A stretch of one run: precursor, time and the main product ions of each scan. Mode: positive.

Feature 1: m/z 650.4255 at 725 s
135.004, 4; 147.125, 5; 149.023, 4; 226.954, 6; 227.957, 4; 242.955, 4; 244.979, 4; 264.267, 6; 285.181, 4; 287.181, 4;
295.082, 4; 319.008, 4; 336.210, 4; 386.304, 7; 422.981, 4; 580.069, 4; 648.386, 4; 650.419, 100

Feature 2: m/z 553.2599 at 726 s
166.942, 41; 169.972, 35; 199.185, 38; 254.130, 55; 259.168, 34; 268.885, 45; 298.350, 43; 312.983, 34; 323.312, 36; 326.984, 42;
381.858, 43; 419.191, 43; 464.152, 44; 475.457, 39; 545.113, 38; 550.631, 100; 551.356, 33; 551.626, 56

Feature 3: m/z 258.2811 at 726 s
118.075, 50; 133.050, 65; 135.115, 78; 144.958, 68; 194.955, 66; 208.134, 100; 217.955, 62; 223.136, 40; 230.980, 41; 233.982, 63;
256.267, 71

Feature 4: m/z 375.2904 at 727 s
124.994, 9; 137.074, 10; 138.949, 12; 148.946, 13; 149.014, 8; 158.957, 8; 184.093, 8; 186.105, 9; 191.002, 7; 299.257, 8;
311.998, 9; 314.216, 8; 325.697, 12; 333.254, 9; 358.138, 7; 373.231, 11; 373.266, 8; 375.285, 100

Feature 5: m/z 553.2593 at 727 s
240.190, 15; 264.268, 10; 270.280, 12; 283.268, 16; 288.920, 11; 300.367, 14; 326.178, 11; 340.934, 10; 399.280, 11; 411.275, 10;
420.182, 16; 483.892, 12; 505.822, 11; 509.297, 11; 550.626, 23; 551.264, 12; 551.645, 21; 553.253, 100

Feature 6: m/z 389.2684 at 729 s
150.026, 12; 175.016, 12; 188.144, 15; 192.104, 13; 217.127, 12; 233.033, 12; 239.059, 12; 251.046, 100; 265.126, 13; 269.055, 21;
309.213, 13; 328.244, 11; 328.349, 11; 339.000, 11; 369.350, 25; 386.969, 14; 387.236, 13; 389.270, 19

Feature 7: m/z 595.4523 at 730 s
144.077, 6; 177.113, 5; 265.969, 4; 279.120, 5; 280.115, 5; 296.952, 5; 305.257, 5; 309.146, 8; 309.219, 100; 310.224, 26;
311.234, 15; 327.226, 10; 328.231, 6; 375.271, 5; 384.269, 5; 419.212, 5; 467.898, 5; 532.369, 5

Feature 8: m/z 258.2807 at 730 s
60.090, 57; 135.110, 64; 145.054, 81; 170.925, 86; 181.108, 60; 187.171, 83; 201.100, 42; 202.191, 43; 256.197, 69; 256.313, 31;
258.279, 100

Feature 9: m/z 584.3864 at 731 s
124.079, 5; 184.072, 6; 270.916, 6; 297.247, 5; 301.158, 4; 344.253, 6; 360.915, 5; 374.297, 5; 379.902, 5; 388.298, 6;
388.847, 5; 398.263, 6; 462.875, 6; 482.339, 4; 552.288, 6; 581.859, 6; 582.886, 5; 584.384, 100

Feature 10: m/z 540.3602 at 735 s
135.000, 6; 150.128, 8; 162.092, 5; 200.953, 14; 221.142, 6; 275.194, 5; 401.889, 5; 402.336, 5; 454.831, 6; 478.348, 6;
486.171, 6; 515.207, 6; 515.298, 6; 520.270, 6; 530.250, 5; 537.363, 5; 538.416, 6; 540.355, 100

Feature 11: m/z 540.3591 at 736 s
144.068, 3; 177.113, 3; 241.129, 3; 264.267, 3; 277.988, 3; 342.174, 3; 345.229, 3; 403.243, 3; 497.270, 3; 504.763, 3;
518.026, 3; 529.352, 3; 534.525, 3; 537.391, 5; 537.612, 3; 537.869, 4; 538.400, 4; 540.354, 100

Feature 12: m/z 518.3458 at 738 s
143.019, 6; 158.960, 5; 226.948, 6; 244.008, 8; 246.936, 5; 259.018, 5; 270.978, 6; 280.192, 6; 334.316, 5; 367.223, 6;
434.931, 6; 457.319, 8; 476.917, 6; 477.326, 7; 515.386, 21; 515.858, 5; 516.393, 13; 518.340, 100

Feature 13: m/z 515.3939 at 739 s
170.091, 18; 194.936, 19; 215.184, 19; 233.136, 26; 281.152, 19; 337.021, 20; 383.244, 22; 384.866, 21; 395.725, 21; 411.316, 23;
438.837, 24; 448.010, 19; 471.288, 22; 475.310, 24; 477.348, 17; 481.299, 18; 513.358, 19; 515.396, 100

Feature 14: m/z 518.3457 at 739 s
168.106, 3; 191.044, 4; 227.960, 3; 259.162, 3; 350.872, 3; 360.881, 3; 372.820, 3; 399.285, 3; 429.824, 3; 439.759, 3;
457.296, 3; 477.382, 3; 507.355, 3; 515.383, 8; 515.391, 6; 515.853, 3; 516.389, 7; 518.341, 100

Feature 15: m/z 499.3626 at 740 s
189.052, 13; 321.248, 13; 328.183, 14; 371.077, 16; 372.950, 13; 458.139, 11; 459.322, 24; 461.348, 12; 481.186, 13; 482.401, 11;
496.328, 46; 496.828, 100; 497.194, 14; 497.273, 11; 497.328, 51; 497.457, 13; 497.833, 18; 499.358, 43

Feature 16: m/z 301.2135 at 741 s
101.914, 13; 109.086, 14; 117.069, 9; 159.081, 9; 181.159, 9; 211.125, 8; 240.240, 25; 256.191, 14; 257.128, 11; 257.248, 9;
258.253, 39; 263.230, 9; 268.207, 11; 276.255, 17; 277.261, 21; 283.208, 9; 299.213, 13; 301.210, 100

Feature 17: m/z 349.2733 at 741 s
91.058, 7; 204.928, 6; 216.184, 6; 269.110, 7; 287.231, 5; 301.204, 8; 302.212, 5; 306.278, 6; 307.208, 6; 309.214, 20;
311.232, 10; 327.225, 6; 328.233, 6; 333.278, 13; 334.279, 6; 347.255, 6; 347.284, 5; 349.271, 100

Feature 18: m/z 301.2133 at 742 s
92.950, 6; 117.089, 8; 128.147, 6; 165.162, 7; 211.151, 7; 240.240, 24; 258.248, 41; 259.200, 7; 259.249, 14; 268.165, 8;
276.259, 8; 285.225, 7; 291.905, 7; 299.150, 7; 299.182, 7; 299.225, 9; 299.296, 7; 301.211, 100

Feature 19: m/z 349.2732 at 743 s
163.117, 9; 195.097, 10; 200.142, 10; 289.245, 10; 301.134, 9; 308.220, 9; 309.220, 59; 309.332, 11; 310.222, 12; 311.234, 25;
324.918, 9; 327.222, 16; 328.227, 7; 331.266, 9; 347.167, 12; 347.218, 11; 347.288, 9; 349.269, 100

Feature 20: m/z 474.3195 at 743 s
116.053, 88; 155.100, 85; 187.149, 72; 191.052, 72; 211.114, 95; 270.971, 73; 301.213, 64; 302.216, 72; 306.838, 93; 307.225, 68;
333.196, 67; 336.262, 100; 336.922, 67; 338.781, 64; 371.238, 75; 432.262, 68; 435.271, 84; 471.303, 64

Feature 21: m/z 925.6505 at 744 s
173.079, 16; 179.140, 18; 184.067, 14; 243.940, 13; 282.961, 14; 301.205, 13; 302.216, 16; 308.301, 15; 345.928, 12; 347.003, 13;
546.807, 13; 550.625, 13; 581.408, 15; 608.316, 19; 618.480, 13; 792.879, 12; 923.714, 12; 925.641, 100

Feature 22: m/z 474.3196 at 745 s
131.081, 7; 152.968, 7; 169.104, 7; 200.948, 14; 268.986, 10; 303.136, 7; 306.242, 7; 315.187, 8; 404.227, 8; 415.999, 10;
421.828, 8; 430.724, 11; 433.210, 8; 466.307, 9; 471.323, 15; 472.291, 7; 472.377, 8; 474.317, 100

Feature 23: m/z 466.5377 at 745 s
109.102, 9; 146.057, 9; 151.914, 6; 163.980, 7; 219.220, 6; 226.169, 7; 236.959, 7; 240.212, 6; 280.142, 11; 307.228, 8;
314.178, 6; 323.230, 7; 359.223, 9; 363.206, 7; 419.815, 6; 427.199, 12; 464.326, 7; 466.531, 100

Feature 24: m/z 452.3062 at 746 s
107.964, 8; 165.103, 11; 193.159, 11; 210.195, 6; 225.159, 8; 235.122, 11; 242.156, 7; 255.188, 8; 295.165, 8; 331.211, 8;
358.307, 7; 385.221, 8; 413.243, 7; 420.203, 8; 435.321, 12; 437.191, 8; 444.340, 7; 452.302, 100

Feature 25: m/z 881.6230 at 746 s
260.933, 9; 262.924, 10; 269.868, 10; 289.005, 10; 302.208, 9; 335.882, 10; 384.932, 11; 406.828, 10; 481.876, 9; 522.802, 11;
528.491, 9; 720.749, 10; 738.981, 10; 749.770, 10; 834.740, 9; 838.983, 9; 844.485, 11; 881.620, 100

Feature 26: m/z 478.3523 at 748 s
151.005, 7; 154.047, 9; 172.114, 10; 191.046, 9; 208.080, 8; 213.160, 7; 221.202, 7; 310.874, 8; 320.862, 11; 327.218, 7;
373.908, 9; 413.915, 7; 415.804, 7; 431.199, 7; 434.483, 6; 475.329, 12; 476.329, 18; 478.348, 100

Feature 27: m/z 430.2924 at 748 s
158.965, 11; 179.921, 13; 211.140, 11; 226.956, 9; 266.252, 11; 271.893, 11; 277.948, 13; 301.206, 11; 364.288, 11; 364.930, 12;
365.303, 11; 371.234, 13; 411.328, 14; 427.329, 11; 427.813, 15; 428.212, 15; 428.352, 10; 430.295, 100

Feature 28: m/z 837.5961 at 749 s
146.983, 8; 184.073, 13; 226.947, 15; 270.981, 13; 377.240, 8; 381.897, 8; 478.353, 9; 489.512, 10; 548.856, 9; 637.079, 9;
652.594, 20; 653.602, 13; 655.612, 8; 656.601, 10; 770.881, 9; 780.620, 8; 835.662, 38; 837.591, 100

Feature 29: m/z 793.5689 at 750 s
135.008, 5; 146.982, 4; 184.073, 8; 233.915, 4; 269.947, 3; 308.979, 4; 310.927, 3; 405.833, 4; 462.310, 3; 463.205, 3;
466.547, 4; 550.531, 3; 606.556, 4; 723.857, 4; 770.140, 4; 790.627, 5; 791.444, 3; 793.565, 100

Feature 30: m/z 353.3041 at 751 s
134.997, 9; 158.963, 13; 193.131, 9; 200.948, 11; 211.082, 8; 211.169, 10; 212.188, 10; 216.925, 10; 311.235, 33; 312.238, 10;
313.246, 15; 313.295, 15; 319.306, 9; 329.242, 9; 330.244, 11; 331.259, 10; 331.298, 12; 353.301, 100

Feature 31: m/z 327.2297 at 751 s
105.031, 9; 133.066, 8; 135.059, 9; 146.968, 9; 158.963, 5; 159.108, 6; 248.248, 11; 261.895, 9; 282.275, 7; 284.264, 8;
286.281, 9; 286.318, 27; 287.231, 8; 309.315, 7; 323.205, 7; 324.756, 12; 327.228, 100

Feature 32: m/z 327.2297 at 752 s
124.121, 14; 175.947, 11; 215.178, 10; 226.074, 9; 243.943, 9; 244.064, 12; 248.248, 14; 257.930, 10; 267.259, 7; 271.250, 7;
283.262, 12; 285.275, 15; 286.309, 10; 287.309, 17; 325.403, 5; 327.226, 100

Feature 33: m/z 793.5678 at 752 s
146.985, 20; 184.075, 70; 185.069, 12; 200.945, 13; 268.262, 13; 270.971, 14; 286.975, 14; 301.907, 16; 358.300, 15; 502.217, 15;
607.884, 12; 707.252, 12; 727.089, 14; 784.584, 12; 789.614, 12; 789.673, 14; 790.623, 12; 793.563, 100

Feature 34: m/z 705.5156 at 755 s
135.004, 5; 172.122, 5; 184.071, 32; 227.963, 5; 236.932, 5; 269.228, 6; 332.287, 5; 348.885, 5; 369.266, 5; 385.272, 5;
397.251, 5; 399.157, 5; 490.243, 6; 548.959, 5; 562.522, 5; 565.583, 5; 703.519, 5; 705.509, 100

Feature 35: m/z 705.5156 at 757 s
97.102, 9; 135.004, 7; 184.072, 38; 218.122, 7; 257.125, 8; 282.285, 7; 316.135, 8; 345.177, 7; 362.926, 8; 393.288, 8;
395.268, 7; 417.145, 8; 422.863, 8; 550.872, 8; 702.548, 7; 702.592, 8; 703.569, 9; 705.507, 100

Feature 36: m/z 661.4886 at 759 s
145.123, 10; 230.174, 10; 236.932, 13; 252.876, 11; 253.877, 11; 271.201, 12; 315.170, 10; 353.172, 9; 357.163, 9; 359.220, 11;
427.327, 10; 463.277, 10; 487.304, 11; 520.498, 10; 613.185, 10; 659.425, 10; 659.979, 13; 661.482, 100

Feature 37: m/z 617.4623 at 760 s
165.126, 8; 195.044, 9; 227.927, 8; 247.928, 8; 307.951, 8; 374.031, 9; 381.292, 12; 398.970, 8; 410.973, 9; 411.877, 8;
414.049, 9; 437.304, 10; 476.000, 8; 483.787, 9; 520.021, 9; 540.010, 26; 615.497, 9; 617.457, 100

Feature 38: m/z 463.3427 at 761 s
226.954, 42; 264.268, 45; 267.149, 45; 274.251, 38; 281.049, 65; 296.986, 41; 319.235, 52; 323.263, 61; 361.195, 40; 363.332, 36;
398.223, 56; 420.109, 50; 422.311, 52; 428.233, 62; 443.275, 66; 446.306, 56; 461.309, 54; 461.327, 100

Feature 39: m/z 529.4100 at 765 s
119.085, 7; 179.068, 7; 192.098, 9; 194.950, 6; 217.083, 6; 241.008, 7; 265.973, 8; 324.068, 7; 337.284, 7; 375.191, 7;
376.962, 12; 400.817, 7; 448.145, 7; 461.357, 7; 495.856, 8; 511.420, 6; 527.402, 9; 529.407, 100

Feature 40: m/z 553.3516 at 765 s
150.126, 15; 211.041, 13; 249.158, 11; 284.902, 14; 286.210, 15; 298.343, 13; 327.308, 12; 399.281, 10; 511.294, 21; 534.378, 16;
550.627, 100; 551.344, 12; 551.424, 14; 551.461, 11; 551.633, 43; 551.695, 14; 551.849, 12; 553.353, 38

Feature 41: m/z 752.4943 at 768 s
90.975, 8; 109.100, 7; 111.115, 9; 164.005, 8; 173.081, 7; 226.945, 9; 226.972, 7; 294.942, 8; 338.946, 7; 394.357, 7;
419.371, 8; 486.944, 8; 547.849, 8; 561.192, 7; 612.540, 7; 663.775, 7; 749.559, 11; 752.491, 100

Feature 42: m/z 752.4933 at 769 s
147.115, 11; 150.133, 10; 184.074, 11; 198.150, 11; 226.948, 10; 294.867, 9; 355.949, 8; 362.858, 9; 362.930, 9; 370.192, 11;
402.804, 13; 512.812, 9; 700.927, 10; 710.427, 12; 711.536, 8; 736.355, 10; 750.504, 9; 752.487, 100

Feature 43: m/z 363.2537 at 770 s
139.004, 6; 149.021, 7; 158.964, 6; 184.069, 6; 226.950, 6; 227.939, 9; 246.052, 6; 251.126, 17; 252.120, 6; 270.143, 6;
279.882, 7; 280.889, 3; 307.291, 4; 361.154, 3; 361.324, 8; 363.250, 100

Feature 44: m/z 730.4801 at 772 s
111.115, 9; 184.070, 14; 214.213, 11; 216.919, 8; 270.975, 13; 282.903, 8; 322.905, 10; 348.008, 8; 544.525, 10; 591.569, 36;
592.575, 13; 593.587, 16; 699.974, 10; 726.531, 10; 727.453, 16; 728.496, 20; 728.556, 11; 730.475, 100

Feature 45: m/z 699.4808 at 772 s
135.006, 12; 184.072, 100; 202.998, 13; 216.921, 14; 270.977, 14; 288.248, 12; 311.304, 14; 312.286, 12; 333.225, 16; 403.319, 13;
430.898, 14; 527.348, 12; 532.378, 13; 561.522, 19; 652.588, 14; 696.668, 15; 697.655, 13; 699.479, 24

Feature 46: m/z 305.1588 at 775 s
135.119, 7; 158.963, 6; 159.003, 10; 161.097, 13; 198.164, 9; 265.210, 10; 267.962, 5; 287.221, 11; 305.156, 100

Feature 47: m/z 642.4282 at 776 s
52.021, 2; 133.091, 2; 136.007, 2; 150.140, 2; 158.967, 4; 226.954, 2; 242.940, 2; 253.148, 2; 324.277, 2; 351.302, 2;
355.335, 2; 359.232, 2; 437.939, 2; 577.411, 2; 610.117, 3; 639.184, 2; 639.994, 2; 642.433, 100

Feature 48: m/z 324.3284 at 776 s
97.062, 13; 98.070, 14; 107.088, 14; 111.079, 13; 139.146, 15; 149.132, 15; 156.144, 15; 169.155, 15; 184.171, 19; 195.175, 12;
221.231, 12; 226.215, 11; 254.258, 13; 282.275, 13; 289.288, 30; 306.314, 14; 307.306, 11; 324.331, 100

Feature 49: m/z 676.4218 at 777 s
200.958, 12; 423.325, 8; 475.848, 7; 535.520, 8; 538.841, 7; 540.910, 7; 547.310, 7; 602.236, 7; 610.956, 8; 620.408, 6;
642.381, 13; 642.442, 100; 642.942, 45; 643.443, 42; 644.057, 7; 653.445, 7; 673.389, 8; 673.440, 12

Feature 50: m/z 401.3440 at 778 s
111.116, 39; 123.119, 38; 135.086, 76; 157.104, 100; 159.117, 39; 173.138, 57; 176.121, 47; 197.985, 38; 211.151, 39; 220.217, 39;
229.168, 59; 245.104, 38; 367.332, 42; 378.001, 40; 379.007, 42; 389.772, 40; 392.267, 41; 399.264, 50

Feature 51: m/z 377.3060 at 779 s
107.082, 12; 107.969, 13; 175.957, 10; 226.762, 9; 227.161, 6; 227.185, 6; 240.853, 8; 243.943, 7; 265.907, 8; 302.136, 10;
323.259, 9; 331.147, 7; 335.303, 8; 350.221, 6; 377.306, 100

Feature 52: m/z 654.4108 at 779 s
216.087, 7; 254.140, 7; 264.274, 8; 349.160, 6; 355.195, 7; 378.312, 7; 502.879, 7; 503.031, 7; 611.833, 7; 613.449, 7;
620.300, 7; 620.354, 7; 620.416, 100; 620.918, 94; 621.022, 7; 621.417, 37; 621.913, 13; 631.402, 7

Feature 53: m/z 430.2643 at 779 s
145.104, 5; 158.962, 9; 181.009, 5; 226.954, 24; 255.134, 5; 358.311, 100; 358.400, 6; 359.314, 27; 360.316, 5; 362.919, 5;
366.324, 6; 383.209, 5; 394.290, 14; 395.287, 11; 396.286, 5; 405.774, 8; 413.346, 5; 430.266, 36

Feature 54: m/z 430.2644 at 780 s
158.962, 14; 184.893, 7; 226.949, 43; 287.967, 7; 302.804, 8; 358.305, 100; 359.311, 32; 360.310, 10; 361.312, 8; 369.278, 8;
389.169, 7; 389.290, 9; 394.291, 7; 394.973, 10; 395.286, 12; 396.759, 9; 428.163, 9; 430.260, 30

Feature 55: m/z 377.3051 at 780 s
107.966, 6; 171.110, 4; 175.957, 7; 184.073, 6; 226.948, 4; 242.924, 5; 243.940, 5; 317.272, 4; 329.244, 4; 334.213, 6;
373.807, 3; 375.260, 6; 375.290, 4; 377.301, 100

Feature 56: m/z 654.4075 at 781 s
155.102, 12; 243.936, 12; 249.105, 12; 259.174, 12; 271.240, 12; 285.238, 13; 333.192, 14; 348.966, 12; 392.245, 14; 478.330, 12;
598.393, 15; 620.412, 100; 620.912, 94; 621.414, 32; 621.920, 25; 623.379, 16; 650.911, 13; 652.528, 22

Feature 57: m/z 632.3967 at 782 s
226.954, 9; 260.885, 9; 266.284, 9; 270.978, 10; 278.937, 10; 302.800, 9; 314.855, 10; 430.921, 26; 498.900, 9; 576.386, 16;
598.395, 99; 598.671, 11; 598.900, 100; 599.399, 20; 599.898, 20; 628.797, 12; 630.390, 12; 630.465, 14

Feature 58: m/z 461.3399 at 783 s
143.088, 16; 159.033, 10; 174.977, 14; 312.300, 8; 329.240, 8; 359.189, 10; 393.310, 11; 400.212, 9; 401.188, 13; 403.355, 10;
419.287, 12; 423.293, 10; 439.846, 9; 441.316, 10; 459.323, 59; 459.417, 10; 459.473, 9; 461.338, 100

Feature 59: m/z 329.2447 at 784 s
114.136, 9; 134.999, 6; 179.174, 6; 204.871, 7; 210.051, 6; 239.229, 9; 260.952, 11; 261.129, 13; 268.268, 8; 286.284, 20;
287.292, 7; 289.252, 11; 304.295, 12; 312.156, 5; 327.189, 5; 327.233, 20; 329.243, 100

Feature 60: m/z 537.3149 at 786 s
150.136, 2; 196.166, 3; 200.952, 3; 216.922, 3; 217.106, 3; 235.128, 2; 272.155, 3; 317.123, 3; 336.925, 3; 433.313, 2;
451.213, 3; 476.213, 3; 476.382, 3; 533.853, 3; 534.363, 3; 535.316, 2; 535.452, 2; 537.308, 100

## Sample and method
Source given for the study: mixed oral bacterial isolates
MS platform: maXis
Material: biofilm extract
Title: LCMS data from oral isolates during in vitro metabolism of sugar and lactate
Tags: oral bacteria
